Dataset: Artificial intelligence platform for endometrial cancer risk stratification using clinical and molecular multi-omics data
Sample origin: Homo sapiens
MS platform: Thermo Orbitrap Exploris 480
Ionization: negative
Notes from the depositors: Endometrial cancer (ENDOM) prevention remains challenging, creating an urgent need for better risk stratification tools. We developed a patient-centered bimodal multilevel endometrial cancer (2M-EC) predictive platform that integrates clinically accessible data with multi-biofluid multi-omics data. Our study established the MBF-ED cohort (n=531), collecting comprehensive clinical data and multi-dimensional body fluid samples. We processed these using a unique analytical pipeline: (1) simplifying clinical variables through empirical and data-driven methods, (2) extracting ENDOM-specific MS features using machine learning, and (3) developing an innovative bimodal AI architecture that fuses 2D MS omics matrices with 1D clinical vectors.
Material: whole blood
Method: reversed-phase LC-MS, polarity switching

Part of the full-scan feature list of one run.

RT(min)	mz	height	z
9.16	433.236	9.0e7	1
9.16	439.343	2.9e7	1
9.16	116.929	2.9e7	-
9.16	559.473	2.1e7	1
9.16	581.456	1.1e7	1
9.16	379.158	9.8e6	-
9.16	407.316	8.3e6	-
9.17	511.400	1.5e7	1
9.17	589.447	1.3e7	1
9.17	453.358	1.1e7	1
9.20	115.921	3.5e7	-
9.20	101.934	7.8e6	-
9.21	329.248	1.8e8	1
9.21	253.217	3.8e7	-
9.21	242.176	3.8e7	-
9.21	464.346	1.0e7	-
9.21	227.202	9.0e6	1
9.21	157.123	7.7e6	-
9.21	355.264	7.5e6	1
9.22	445.332	2.1e8	-
9.22	421.332	3.0e7	1
9.22	459.347	7.2e6	1
9.23	241.217	2.0e8	1
9.23	471.348	1.0e7	1
9.26	305.248	4.8e8	1
9.27	464.314	2.8e7	1
9.27	509.384	1.3e7	1
9.27	571.289	1.2e7	1
9.28	267.233	2.4e8	1
9.28	537.416	1.9e8	1
9.29	446.336	6.3e7	-
9.29	573.452	4.8e7	1
9.31	337.205	5.6e7	1
9.32	339.200	1.7e8	1
9.32	591.463	5.3e7	1
9.32	597.304	4.3e7	1
9.32	115.921	3.9e7	-
9.32	433.332	1.6e7	1
9.32	362.237	1.3e7	1
9.32	101.934	9.3e6	-
9.33	467.374	1.1e8	1
9.34	331.264	2.7e8	1
9.34	293.248	1.3e7	1
9.34	513.416	7.6e6	1
9.36	83.025	1.9e7	-
9.36	483.273	9.3e6	1
9.38	381.231	2.7e7	1
9.38	533.384	7.9e6	1
9.38	480.273	7.2e6	1
9.39	539.431	7.8e7	1
9.39	473.282	7.5e7	1
9.39	519.405	1.9e7	1
9.39	388.253	1.7e7	1
9.39	435.348	1.4e7	1
9.39	283.264	1.1e7	-
9.40	425.258	1.4e7	1
9.40	357.280	1.2e7	1
9.41	509.288	2.6e7	1
9.42	255.233	2.9e9	1
9.42	511.400	2.0e7	1
9.43	115.921	4.9e7	-
9.43	101.934	1.3e7	-
9.43	506.289	1.2e7	1
9.43	132.923	8.7e6	-
9.44	116.928	4.2e7	-
9.44	355.158	7.6e6	-
9.45	447.348	7.8e7	1
9.45	265.148	7.7e7	1
9.45	473.363	6.0e7	1
9.45	449.364	3.4e7	1
9.45	493.390	3.1e7	1
9.45	139.007	3.1e7	1
9.45	409.236	2.9e7	1
9.45	439.343	1.2e7	1
9.45	565.447	1.0e7	1
9.45	499.379	9.5e6	1
9.45	297.153	9.3e6	1
9.47	281.248	3.3e9	1
9.47	299.259	3.9e7	1
9.47	575.468	2.5e7	1
9.47	535.400	2.4e7	1
9.47	423.348	2.2e7	1
9.47	381.174	1.7e7	1
9.47	563.504	1.6e7	1
9.47	411.348	1.3e7	1
9.47	518.393	1.0e7	-
9.48	563.431	1.4e7	1
9.50	545.421	1.9e7	1
9.50	435.252	1.8e7	1
9.50	281.264	1.2e7	1
9.51	307.264	2.9e8	1
9.53	321.210	2.6e7	1
9.53	279.233	2.5e7	-
9.53	567.463	1.4e7	1
9.54	574.456	1.6e7	-
9.54	698.512	1.4e7	1
9.56	593.478	1.3e8	1
9.56	491.374	2.0e7	1
9.57	333.280	1.7e7	1
9.57	248.080	7.0e6	-
9.60	425.363	5.3e7	1
9.60	501.395	2.8e7	1
9.60	475.379	1.4e7	1
9.61	100.934	8.5e7	-
9.61	859.533	9.8e6	1
9.62	409.368	9.2e6	1
9.62	766.538	7.0e6	1
9.63	269.248	2.0e8	1
9.63	295.264	5.3e7	1
9.63	116.928	2.3e7	-
9.63	224.062	1.8e7	-
9.63	521.421	1.8e7	1
9.63	359.295	1.5e7	1
9.64	83.025	1.9e7	1
9.64	833.518	1.3e7	1
9.65	238.077	1.5e7	2
9.68	599.320	3.1e7	1
9.68	435.348	2.3e7	1
9.70	397.332	1.1e7	1
9.71	595.494	1.0e8	1
9.71	495.405	1.9e7	1
9.71	577.483	1.0e7	1
9.71	397.368	1.0e7	1
9.72	503.411	1.3e7	1
9.72	517.390	8.9e6	1
9.73	367.358	8.3e6	1
9.80	309.280	1.8e8	1
9.80	115.921	4.9e7	-
9.80	101.934	1.2e7	1
9.81	283.264	1.4e9	1
9.81	116.928	2.8e7	-
9.83	335.295	7.2e6	1
9.85	555.441	9.3e6	1
9.85	549.452	7.7e6	1
9.86	411.384	1.5e7	1
9.86	529.426	1.0e7	1
9.89	83.025	1.9e7	-
9.90	311.295	1.7e7	1
9.91	116.928	2.3e7	-
9.91	101.934	1.2e7	-
9.92	158.975	5.8e7	1
9.93	100.934	1.0e8	-
9.94	437.363	1.1e7	1
9.94	132.923	8.6e6	-
9.97	821.565	1.0e7	1
9.98	297.280	1.2e7	1
10.00	605.406	1.1e7	1
10.01	83.025	2.0e7	-
10.04	557.457	7.5e7	1
10.06	100.934	9.6e7	-
10.06	116.928	2.2e7	-
10.06	139.007	1.8e7	-
10.07	750.544	1.3e7	1
10.15	337.311	5.4e7	1
10.18	885.549	7.0e7	1
10.18	311.295	4.0e7	1
10.21	465.304	2.7e7	1
10.23	867.549	1.4e7	1
10.23	101.934	9.1e6	-
10.24	116.928	1.8e7	-
10.25	559.473	1.5e7	1
10.26	509.330	7.9e6	1
10.27	115.921	4.1e7	-
10.29	841.534	1.4e7	1
10.30	100.934	8.9e7	-
10.30	116.928	1.9e7	-
10.30	700.528	1.1e7	1
10.31	835.534	8.3e6	1
10.39	861.549	1.4e7	1
10.39	864.575	7.8e6	1
10.41	83.025	2.0e7	-
10.42	867.549	2.2e7	1
10.42	101.934	1.0e7	-
10.49	887.565	1.2e7	1
10.54	116.928	1.9e7	-
10.54	365.342	1.1e7	1
10.55	869.564	9.7e6	1
10.60	843.550	3.1e7	-
10.60	339.327	1.2e7	1
10.65	139.007	1.7e7	-
10.65	844.553	1.5e7	-
10.66	100.934	8.6e7	-
10.66	115.921	4.1e7	-
10.66	116.928	2.1e7	-
10.66	83.025	2.0e7	-
10.68	840.575	2.1e7	1
10.68	766.539	1.1e7	1
10.71	116.929	2.2e7	-
10.76	224.062	2.4e7	2
10.76	343.995	2.0e7	1
10.76	230.062	1.8e7	2
10.76	238.078	1.6e7	2
10.77	347.003	7.7e6	-
10.77	348.001	7.6e6	-
10.78	291.083	4.3e7	1
10.80	146.966	1.2e7	-
10.81	281.249	1.2e8	1
10.81	279.233	8.3e7	1
10.81	255.233	5.7e7	1
10.81	480.310	1.7e7	1
10.81	554.346	1.5e7	1
10.81	96.960	9.6e6	-
10.97	201.025	2.2e7	1
